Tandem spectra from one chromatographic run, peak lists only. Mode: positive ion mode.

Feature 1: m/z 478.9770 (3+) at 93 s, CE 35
peak 131.0701 / 7
peak 133.0860 / 100
peak 155.0991 / 8
peak 173.4593 / 65
peak 173.4662 / 9
peak 173.4730 / 11
peak 175.0969 / 7
peak 177.1124 / 48
peak 199.1254 / 16
peak 221.1388 / 23
peak 243.1520 / 6
peak 267.6166 / 8
peak 283.1753 / 10
peak 305.8721 / 6
peak 314.9371 / 6
peak 811.4852 / 8
peak 1062.0460 / 6
peak 1395.5220 / 7

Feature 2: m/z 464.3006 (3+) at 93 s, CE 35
peak 133.0860 / 100
peak 134.0897 / 8
peak 147.3001 / 8
peak 147.3379 / 10
peak 147.3469 / 9
peak 147.3573 / 26
peak 147.3665 / 11
peak 155.0987 / 8
peak 173.4607 / 61
peak 177.1124 / 51
peak 181.6102 / 8
peak 221.1383 / 11
peak 278.2263 / 8
peak 283.1750 / 14
peak 442.2552 / 8
peak 447.4057 / 18
peak 503.3092 / 11
peak 921.4874 / 10

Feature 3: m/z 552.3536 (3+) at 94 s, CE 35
peak 155.0994 / 12
peak 168.1067 / 10
peak 173.4599 / 97
peak 177.1123 / 100
peak 199.1259 / 29
peak 207.6390 / 13
peak 221.1388 / 67
peak 226.1188 / 10
peak 243.1516 / 16
peak 251.6653 / 10
peak 265.1646 / 13
peak 283.1756 / 18
peak 309.1909 / 12
peak 535.4571 / 35
peak 723.4401 / 17
peak 784.4926 / 13
peak 916.5778 / 10
peak 1134.0026 / 11

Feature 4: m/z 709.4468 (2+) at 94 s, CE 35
peak 127.0867 / 10
peak 133.0860 / 100
peak 134.0894 / 7
peak 155.0817 / 9
peak 173.4582 / 56
peak 175.0966 / 12
peak 177.1123 / 53
peak 199.1255 / 20
peak 221.1387 / 26
peak 251.6654 / 9
peak 265.1653 / 7
peak 268.1293 / 7
peak 283.1756 / 10
peak 309.1918 / 8
peak 353.2182 / 10
peak 397.2455 / 10
peak 1004.6196 / 7
peak 1049.6469 / 7

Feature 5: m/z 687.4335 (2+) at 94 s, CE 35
peak 127.0867 / 10
peak 129.1024 / 9
peak 131.0704 / 12
peak 133.0860 / 100
peak 134.0892 / 10
peak 155.0819 / 10
peak 169.1337 / 11
peak 171.0767 / 8
peak 173.4560 / 43
peak 173.4654 / 17
peak 177.1122 / 41
peak 199.6272 / 10
peak 221.1388 / 23
peak 226.1193 / 12
peak 229.6517 / 9
peak 283.1752 / 12
peak 503.3077 / 53
peak 671.4962 / 25

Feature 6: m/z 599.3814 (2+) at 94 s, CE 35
peak 127.0868 / 8
peak 131.0702 / 9
peak 133.0860 / 100
peak 173.4544 / 42
peak 173.4639 / 65
peak 177.1124 / 36
peak 181.2939 / 8
peak 199.1253 / 11
peak 221.1386 / 23
peak 228.8663 / 8
peak 229.6519 / 9
peak 283.1750 / 13
peak 510.4982 / 8
peak 591.6503 / 9
peak 784.4961 / 13
peak 823.3019 / 10
peak 893.8631 / 9
peak 1160.4580 / 9

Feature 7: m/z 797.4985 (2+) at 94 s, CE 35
peak 133.0859 / 25
peak 136.0117 / 6
peak 173.4570 / 100
peak 173.4670 / 16
peak 173.4953 / 8
peak 177.1121 / 7
peak 180.0057 / 9
peak 185.8257 / 8
peak 212.1037 / 7
peak 212.3551 / 7
peak 244.2813 / 8
peak 286.0511 / 8
peak 477.7951 / 9
peak 655.8762 / 11
peak 745.6417 / 9

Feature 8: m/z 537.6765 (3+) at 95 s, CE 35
peak 134.0893 / 19
peak 146.0939 / 16
peak 173.4545 / 91
peak 173.4643 / 100
peak 177.1123 / 83
peak 199.1255 / 49
peak 221.1387 / 61
peak 282.0037 / 17
peak 353.2186 / 22
peak 362.4886 / 17
peak 481.8198 / 26
peak 482.1345 / 16
peak 621.0602 / 16
peak 791.4186 / 17
peak 811.6402 / 17
peak 1294.8368 / 18
peak 1439.6921 / 20
peak 1466.3616 / 18

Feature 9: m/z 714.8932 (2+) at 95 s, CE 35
peak 127.0869 / 18
peak 127.2726 / 9
peak 129.1021 / 9
peak 155.0819 / 17
peak 172.1087 / 9
peak 173.4539 / 32
peak 173.4635 / 69
peak 205.3876 / 8
peak 220.3287 / 8
peak 241.7072 / 8
peak 243.6337 / 9
peak 337.1599 / 10
peak 338.0172 / 9
peak 422.2466 / 9
peak 442.2958 / 9
peak 693.0295 / 10
peak 714.8927 / 100
peak 1338.9523 / 11

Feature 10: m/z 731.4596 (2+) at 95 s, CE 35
peak 133.0860 / 56
peak 159.0345 / 13
peak 173.4546 / 78
peak 173.4643 / 100
peak 177.1123 / 42
peak 221.1386 / 20
peak 275.6298 / 13
peak 290.4165 / 15
peak 297.1937 / 15
peak 396.1868 / 16
peak 460.6108 / 15
peak 469.8430 / 14
peak 526.2987 / 13
peak 591.7495 / 15
peak 650.4932 / 16
peak 686.0226 / 15
peak 772.0195 / 14
peak 799.3837 / 14

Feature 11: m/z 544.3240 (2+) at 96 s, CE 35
peak 127.0867 / 10
peak 129.1025 / 13
peak 169.1337 / 20
peak 173.4581 / 100
peak 197.1290 / 7
peak 208.4889 / 6
peak 254.1508 / 8
peak 457.5973 / 6
peak 502.4281 / 6
peak 535.3190 / 9
peak 544.3226 / 73
peak 564.9522 / 5
peak 609.3912 / 6
peak 638.3716 / 8
peak 666.4060 / 20
peak 891.5173 / 27
peak 914.8501 / 5
peak 990.5811 / 6

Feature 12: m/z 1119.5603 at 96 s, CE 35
peak 155.0818 / 50
peak 160.0003 / 57
peak 171.0766 / 100
peak 185.8348 / 46
peak 202.0877 / 50
peak 250.9446 / 50
peak 250.9622 / 47
peak 268.1494 / 62
peak 287.2447 / 54
peak 295.1426 / 55
peak 314.0147 / 57
peak 353.2180 / 56
peak 419.6774 / 63
peak 475.4340 / 63
peak 626.7440 / 62

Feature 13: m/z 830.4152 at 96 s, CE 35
peak 93.0674 / 6
peak 98.0933 / 8
peak 98.9091 / 7
peak 120.0809 / 9
peak 127.0868 / 15
peak 155.0816 / 11
peak 157.8660 / 11
peak 162.1476 / 11
peak 171.0762 / 20
peak 319.8006 / 17
peak 353.1830 / 15
peak 812.3967 / 19
peak 830.4210 / 100

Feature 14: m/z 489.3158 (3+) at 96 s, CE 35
peak 127.0867 / 15
peak 133.0861 / 100
peak 155.0817 / 17
peak 169.0975 / 16
peak 169.1338 / 53
peak 173.4607 / 99
peak 177.1125 / 67
peak 199.1259 / 15
peak 221.1391 / 32
peak 226.1190 / 14
peak 254.1500 / 12
peak 472.2879 / 12
peak 696.4338 / 12
peak 723.4350 / 16
peak 740.4648 / 15
peak 780.4467 / 30
peak 781.4395 / 63
peak 880.5102 / 20

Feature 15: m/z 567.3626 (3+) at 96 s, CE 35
peak 141.1022 / 15
peak 155.0818 / 26
peak 169.0974 / 18
peak 169.1337 / 26
peak 170.1372 / 17
peak 173.4566 / 100
peak 173.4656 / 27
peak 177.1123 / 46
peak 199.1258 / 27
peak 221.1387 / 34
peak 226.1190 / 38
peak 243.1503 / 14
peak 254.1142 / 21
peak 549.2803 / 15
peak 936.5068 / 19
peak 937.5115 / 15
peak 1309.3938 / 13
peak 1508.5822 / 14

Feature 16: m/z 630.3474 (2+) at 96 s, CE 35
peak 127.0868 / 13
peak 129.1024 / 9
peak 147.3506 / 13
peak 147.3603 / 15
peak 147.3709 / 10
peak 155.0818 / 23
peak 169.1337 / 19
peak 172.1083 / 7
peak 173.4564 / 30
peak 173.4656 / 9
peak 226.1192 / 14
peak 254.1509 / 9
peak 426.2029 / 7
peak 488.7915 / 7
peak 630.3439 / 100
peak 781.4335 / 8
peak 838.4568 / 12
peak 878.4896 / 11

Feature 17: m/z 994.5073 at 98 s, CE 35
peak 226.1200 / 80
peak 438.0432 / 75
peak 674.6685 / 77
peak 946.4961 / 90
peak 950.5735 / 100

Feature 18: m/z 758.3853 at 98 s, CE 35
peak 86.0600 / 5
peak 86.0965 / 8
peak 94.9580 / 4
peak 108.0110 / 5
peak 113.8392 / 7
peak 115.0866 / 7
peak 127.0868 / 16
peak 129.1026 / 14
peak 147.9802 / 7
peak 155.0814 / 11
peak 171.0768 / 16
peak 214.8450 / 10
peak 235.1061 / 9
peak 349.2539 / 9
peak 497.8304 / 10
peak 738.2835 / 10
peak 758.3939 / 100

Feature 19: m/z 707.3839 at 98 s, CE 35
peak 127.0876 / 87
peak 129.1032 / 68
peak 141.9601 / 62
peak 155.0821 / 90
peak 169.1349 / 89
peak 171.0773 / 90
peak 226.1205 / 100
peak 254.1156 / 63
peak 354.8664 / 62
peak 450.9651 / 58
peak 474.9785 / 66
peak 707.3940 / 78

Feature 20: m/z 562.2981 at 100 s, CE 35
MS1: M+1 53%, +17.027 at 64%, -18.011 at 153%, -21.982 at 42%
peak 86.0602 / 6
peak 89.0597 / 7
peak 103.0754 / 5
peak 118.0299 / 5
peak 120.0811 / 8
peak 127.0865 / 7
peak 129.1022 / 6
peak 137.9397 / 5
peak 155.0818 / 8
peak 171.0769 / 6
peak 189.7708 / 5
peak 242.1504 / 6
peak 308.6735 / 6
peak 327.1350 / 5
peak 355.4205 / 5
peak 463.2287 / 6
peak 493.2404 / 5
peak 562.2968 / 100

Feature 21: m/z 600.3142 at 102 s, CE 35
peak 86.0968 / 8
peak 89.0597 / 27
peak 120.0811 / 10
peak 127.0865 / 9
peak 129.1021 / 11
peak 133.0860 / 28
peak 169.1335 / 8
peak 177.1123 / 13
peak 195.8588 / 8
peak 197.0925 / 17
peak 254.1144 / 14
peak 371.2720 / 8
peak 401.1837 / 12
peak 415.2552 / 24
peak 457.2206 / 8
peak 472.2179 / 10
peak 549.2824 / 10
peak 600.3115 / 100

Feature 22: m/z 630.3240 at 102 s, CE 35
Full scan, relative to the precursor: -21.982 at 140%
peak 86.0599 / 3
peak 86.0966 / 6
peak 120.0810 / 4
peak 127.0868 / 5
peak 129.1021 / 3
peak 155.0818 / 5
peak 160.1087 / 4
peak 171.0767 / 4
peak 227.1025 / 4
peak 253.7821 / 3
peak 284.1247 / 4
peak 318.1428 / 3
peak 430.8277 / 3
peak 558.9655 / 3
peak 566.3450 / 4
peak 586.3336 / 3
peak 612.2757 / 3
peak 630.3251 / 100

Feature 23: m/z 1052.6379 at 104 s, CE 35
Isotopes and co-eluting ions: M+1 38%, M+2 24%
peak 105.0699 / 96
peak 112.1480 / 30
peak 121.0647 / 59
peak 124.8675 / 30
peak 133.0861 / 100
peak 138.0644 / 35
peak 147.9662 / 34
peak 171.0135 / 33
peak 177.1126 / 58
peak 177.9136 / 32
peak 237.7798 / 33
peak 343.1696 / 38
peak 355.3875 / 35
peak 390.3357 / 34
peak 458.1292 / 38
peak 525.4149 / 50
peak 641.0940 / 35

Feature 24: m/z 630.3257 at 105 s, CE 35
peak 85.1011 / 7
peak 86.0599 / 10
peak 89.0598 / 13
peak 115.0757 / 7
peak 120.9151 / 7
peak 139.1125 / 8
peak 250.1189 / 7
peak 251.2287 / 8
peak 284.1242 / 9
peak 319.1751 / 9
peak 361.1863 / 10
peak 361.2221 / 9
peak 416.2314 / 11
peak 431.1928 / 10
peak 519.8454 / 8
peak 531.2527 / 9
peak 570.3246 / 7
peak 630.3217 / 100

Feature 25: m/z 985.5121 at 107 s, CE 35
peak 103.9461 / 4
peak 118.0845 / 6
peak 122.9869 / 5
peak 148.8415 / 6
peak 201.1377 / 6
peak 203.8415 / 6
peak 256.9332 / 7
peak 261.2484 / 7
peak 391.8053 / 8
peak 716.5363 / 9
peak 755.4763 / 9
peak 916.9182 / 8
peak 967.5076 / 9
peak 985.5154 / 100

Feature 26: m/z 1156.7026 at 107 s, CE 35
peak 133.0861 / 91
peak 140.9002 / 40
peak 147.0805 / 58
peak 152.9216 / 40
peak 183.1160 / 44
peak 221.8422 / 44
peak 225.1278 / 100
peak 241.2421 / 39
peak 338.3508 / 44
peak 343.7385 / 45
peak 368.3902 / 43
peak 373.2177 / 68
peak 595.5011 / 47
peak 657.1816 / 49
peak 702.2893 / 44
peak 888.0346 / 52
peak 911.7196 / 49
peak 1156.7012 / 63

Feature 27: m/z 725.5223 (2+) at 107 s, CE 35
peak 131.0704 / 8
peak 133.0860 / 100
peak 173.4544 / 24
peak 173.4639 / 33
peak 175.0970 / 8
peak 177.1124 / 51
peak 199.1257 / 8
peak 221.1386 / 26
peak 243.1515 / 8
peak 309.1907 / 7
peak 341.3427 / 14
peak 385.3697 / 13
peak 725.5264 / 7
peak 916.5743 / 9
peak 960.6028 / 9
peak 987.6022 / 8
peak 1124.8197 / 8
peak 1125.8362 / 8

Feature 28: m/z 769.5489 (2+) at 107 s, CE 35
peak 133.0860 / 100
peak 147.3548 / 20
peak 147.3647 / 12
peak 147.3747 / 9
peak 173.4577 / 45
peak 177.1124 / 52
peak 199.1261 / 13
peak 221.1382 / 20
peak 283.1772 / 11
peak 341.3425 / 16
peak 353.2177 / 15
peak 385.3707 / 10
peak 761.5340 / 9
peak 769.5490 / 23
peak 904.9581 / 9
peak 1213.8833 / 12
peak 1300.9316 / 11
peak 1345.9625 / 9

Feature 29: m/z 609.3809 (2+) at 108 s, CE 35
peak 121.0648 / 25
peak 129.1022 / 14
peak 131.0856 / 15
peak 133.0860 / 70
peak 147.0805 / 25
peak 173.4538 / 33
peak 173.4630 / 100
peak 177.1123 / 26
peak 221.1382 / 12
peak 225.1277 / 43
peak 269.1539 / 18
peak 373.2173 / 20
peak 592.3649 / 12
peak 609.3841 / 19
peak 992.6006 / 21
peak 1079.6323 / 15
peak 1096.6631 / 98
peak 1097.6656 / 19

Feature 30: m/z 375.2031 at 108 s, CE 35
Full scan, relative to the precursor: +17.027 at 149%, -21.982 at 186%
peak 70.0652 / 16
peak 71.0385 / 5
peak 72.0808 / 8
peak 86.0964 / 8
peak 107.8515 / 5
peak 108.8787 / 5
peak 115.0866 / 7
peak 120.0812 / 8
peak 129.1024 / 16
peak 160.1056 / 5
peak 163.9401 / 5
peak 255.1237 / 5
peak 278.1491 / 6
peak 339.3443 / 6
peak 375.2030 / 100

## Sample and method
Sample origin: Homo sapiens
Mass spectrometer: Obitrap ID-X Tribrid
Time: 2-10 days (fresh, pre-placement)
Material: tibial bone
Method: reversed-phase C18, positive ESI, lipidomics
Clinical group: deceased body donor
Decomposition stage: Fresh
Study: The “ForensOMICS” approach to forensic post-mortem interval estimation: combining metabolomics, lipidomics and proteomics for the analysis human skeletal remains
